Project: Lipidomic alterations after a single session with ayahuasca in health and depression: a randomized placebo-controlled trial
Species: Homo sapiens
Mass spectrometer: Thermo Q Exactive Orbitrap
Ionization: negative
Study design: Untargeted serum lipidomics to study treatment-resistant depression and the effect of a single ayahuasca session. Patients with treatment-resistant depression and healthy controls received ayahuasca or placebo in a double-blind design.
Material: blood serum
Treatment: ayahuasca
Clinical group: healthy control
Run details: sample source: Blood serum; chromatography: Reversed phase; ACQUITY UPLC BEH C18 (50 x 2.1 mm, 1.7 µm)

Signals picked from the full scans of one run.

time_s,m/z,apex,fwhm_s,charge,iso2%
210,217.0140,4.1e5,30,-,-
210,532.9815,2.2e5,24,-,-
210,264.9462,2.2e5,29,-,-
210,599.0065,1.1e5,21,-,-
210,568.9482,1.0e5,22,-,-
210,523.0206,9.7e4,15,-,-
210,442.0200,9.6e4,14,-,-
211,268.9014,2.8e5,142,-,-
211,365.8886,1.5e5,94,-,-
211,401.9995,1.0e5,9,-,-
211,425.0403,1.0e5,12,-,-
211,169.0170,8.7e4,17,-,-
211,329.1606,8.2e4,14,-,-
211,696.9879,7.4e4,7,-,-
211,146.9709,1.3e5,81,-,-
211,206.9804,9.4e4,37,-,-
211,211.9314,9.4e4,72,-,-
211,178.9783,9.4e4,20,-,-
211,510.9184,7.7e4,7,-,-
212,467.3126,2.3e5,15,-,-
212,302.9990,1.3e5,56,-,-
213,201.0161,1.4e5,15,-,-
213,426.8530,7.6e4,8,-,-
214,418.9545,7.8e4,12,-,-
214,203.9908,1.9e5,34,-,-
214,289.9086,1.5e5,160,-,-
214,543.2839,8.8e4,12,-,-
214,279.0394,8.6e4,19,-,-
214,139.0765,7.1e4,4,-,-
215,348.8756,2.2e5,74,-,-
215,217.0213,9.5e4,8,-,-
215,122.0329,9.4e4,99,-,-
215,357.9747,7.7e4,9,-,-
216,469.8854,3.2e5,112,-,-
216,141.0111,2.2e5,19,-,-
216,223.7984,8.3e4,47,-,-
216,334.8967,3.3e5,144,-,-
216,364.9281,1.1e5,104,-,-
216,315.1450,9.2e4,41,-,-
216,357.1919,8.0e4,5,-,-
216,353.9290,7.6e4,41,-,-
217,187.1341,8.5e4,11,-,-
217,213.1136,8.3e4,9,-,-
217,283.1915,7.3e4,8,-,-
218,373.8975,3.0e5,129,-,-
219,393.9043,2.0e5,47,-,-
219,471.8822,7.2e4,13,-,-
219,442.8665,1.8e5,110,-,-
219,217.0172,1.6e5,6,-,-
219,259.1188,8.3e4,56,-,-
219,216.9815,7.9e4,10,-,-
221,225.1135,7.3e4,10,-,-
222,141.0124,2.0e5,14,-,-
222,155.1077,8.8e4,50,-,-
222,175.0975,7.7e4,23,-,-
222,173.0455,7.4e4,18,-,-
222,346.8786,4.3e5,154,-,-
223,358.9514,8.4e4,15,-,-
224,217.0903,1.3e5,4,-,-
224,141.0626,1.0e5,12,-,-
225,140.9722,1.1e5,12,-,-
225,201.0157,9.4e4,8,-,-
225,385.9705,1.6e5,73,-,-
225,141.0256,7.2e4,8,-,-
226,125.9001,1.7e5,13,-,-
226,139.0231,7.9e4,24,-,-
226,136.9360,7.4e4,14,-,-
227,543.2977,4.4e5,6,1,-
227,209.9341,2.2e5,155,-,-
227,436.8582,8.3e4,10,-,-
227,376.9438,7.4e4,36,-,-
227,217.0172,1.3e5,9,-,-
227,401.9996,7.4e4,5,-,-
230,550.2818,8.3e4,6,-,-
230,190.8946,1.7e5,98,-,-
231,146.9605,1.3e5,62,-,-
232,217.0879,1.5e5,10,-,-
232,141.0615,1.3e5,56,-,-
232,141.0243,1.1e5,5,-,-
232,572.8048,9.6e4,19,-,-
232,147.0134,7.5e4,44,-,-
232,127.0765,7.3e4,15,-,-
233,376.8912,1.0e5,54,-,-
233,236.9531,1.4e5,73,-,-
233,201.0159,7.8e4,24,-,-
234,424.8561,1.2e5,35,-,-
234,367.8856,8.8e4,34,-,-
234,494.8278,8.3e4,57,-,-
235,256.9194,1.5e5,85,-,-
235,423.2604,7.3e4,6,-,-
236,188.8976,2.5e5,170,-,-
236,140.9728,1.2e5,7,-,-
236,352.9486,1.1e5,31,-,-
236,168.0302,1.0e5,105,-,-
236,254.9068,1.0e5,7,-,-
236,512.8385,9.7e4,15,-,-
236,175.0975,9.6e4,23,-,-
236,235.9209,8.5e4,28,-,-
236,323.2205,7.8e4,7,-,-
236,654.8079,7.3e4,26,-,-
236,429.1982,1.6e5,7,-,-
236,661.5260,1.1e5,6,-,-
236,315.2541,7.7e4,7,-,-
237,141.0112,2.6e5,15,-,-
237,397.2443,1.8e5,7,-,-
237,419.2396,1.8e5,6,-,-
237,495.2250,1.5e5,9,-,-
237,393.2676,1.2e5,7,-,-
237,332.8838,1.1e5,34,-,-
237,217.0902,1.1e5,10,-,-
237,305.2486,7.9e4,8,-,-
238,435.8610,1.3e5,36,-,-
238,206.9802,7.3e4,6,-,-
238,270.8986,1.1e5,56,-,-
238,157.0505,9.2e4,25,-,-
238,339.2902,8.3e4,26,-,-
238,173.0454,7.6e4,7,-,-
239,216.9887,1.1e5,7,-,-
240,444.2622,7.6e4,15,-,-
241,217.0138,2.6e5,7,-,-
241,141.0124,1.5e5,16,-,-
241,471.8827,8.6e4,6,-,-
241,358.9511,8.6e4,11,-,-
241,214.9685,7.1e4,7,-,-
241,361.1869,7.4e4,11,-,-
242,209.0043,8.3e4,33,-,-
242,149.0607,7.1e4,72,-,-
243,141.0625,1.0e5,3,-,-
243,406.9361,9.9e4,15,-,-
243,136.9360,8.1e4,21,-,-
243,256.9580,8.0e4,29,-,-
244,248.0797,1.0e5,9,-,-
244,452.8737,9.5e4,10,-,-
244,415.2337,9.0e4,7,-,-
245,217.0865,1.2e5,10,-,-
245,122.0248,7.5e4,10,-,-
246,146.9600,1.4e5,16,-,-
246,550.7686,8.1e4,12,-,-
246,254.9067,7.4e4,22,-,-
246,141.0112,2.6e5,21,-,-
246,217.0131,2.2e5,4,-,-
247,339.2903,8.3e4,8,-,-
247,169.0169,8.1e4,11,-,-
247,136.8631,7.5e4,18,-,-
248,286.9508,9.0e4,64,-,-
249,274.8796,7.9e4,20,-,-
249,376.9436,7.9e4,23,-,-
249,301.1293,7.6e4,7,-,-
249,213.1134,7.1e4,7,-,-
249,173.0455,7.1e4,12,-,-
249,146.9601,1.4e5,32,-,-
249,300.0812,9.2e4,10,-,-
249,345.1555,7.2e4,36,-,-
250,216.9888,1.2e5,6,-,-
251,155.1077,1.1e5,58,-,-
251,418.9128,9.2e4,27,-,-
251,187.1340,8.5e4,37,-,-
251,396.1463,7.9e4,23,-,-
252,217.0134,2.6e5,20,-,-
252,216.9160,9.6e4,7,-,-
252,217.0868,1.2e5,3,-,-
253,161.0455,8.8e4,58,-,-
256,188.0353,1.3e5,92,-,-
256,300.0806,1.0e5,15,-,-
257,217.0182,1.2e5,8,-,-
257,301.1656,8.0e4,31,-,-
257,358.9456,7.5e4,8,-,-
258,140.9731,1.1e5,12,-,-
258,125.9001,1.0e5,20,-,-
259,225.1133,7.7e4,18,-,-
260,249.1497,7.5e4,16,-,-
262,331.2643,3.4e5,5,1,-
262,358.9514,8.0e4,6,-,-
263,251.1483,7.8e4,26,-,-
263,381.0323,7.2e4,9,-,-
263,278.0007,3.6e5,58,-,-
263,216.9155,9.6e4,7,-,-
263,140.9863,9.3e4,18,-,-
263,217.1081,8.1e4,56,-,-
263,227.0925,7.8e4,5,-,-
264,307.9931,2.6e5,128,-,-
264,452.2780,1.8e5,6,-,-
264,455.2139,1.4e5,6,-,-
264,217.0895,1.2e5,27,-,-
264,349.2362,9.5e4,5,-,-
264,259.1187,9.0e4,24,-,-
264,381.3372,7.1e4,4,-,-
265,439.2376,4.3e5,7,1,-
265,130.9922,1.7e5,108,-,-
265,445.2552,1.6e5,4,-,-
265,355.0105,1.4e5,25,-,-
265,379.2246,7.6e4,4,-,-
266,521.2390,2.1e5,8,-,-
266,419.2834,1.7e5,5,-,-
266,449.2760,9.8e4,7,-,-
266,111.0200,8.2e4,29,-,-
266,687.5419,8.0e4,7,-,-
267,141.0110,2.6e5,11,-,-
267,140.9718,1.3e5,27,-,-
267,163.0401,1.0e5,148,-,-
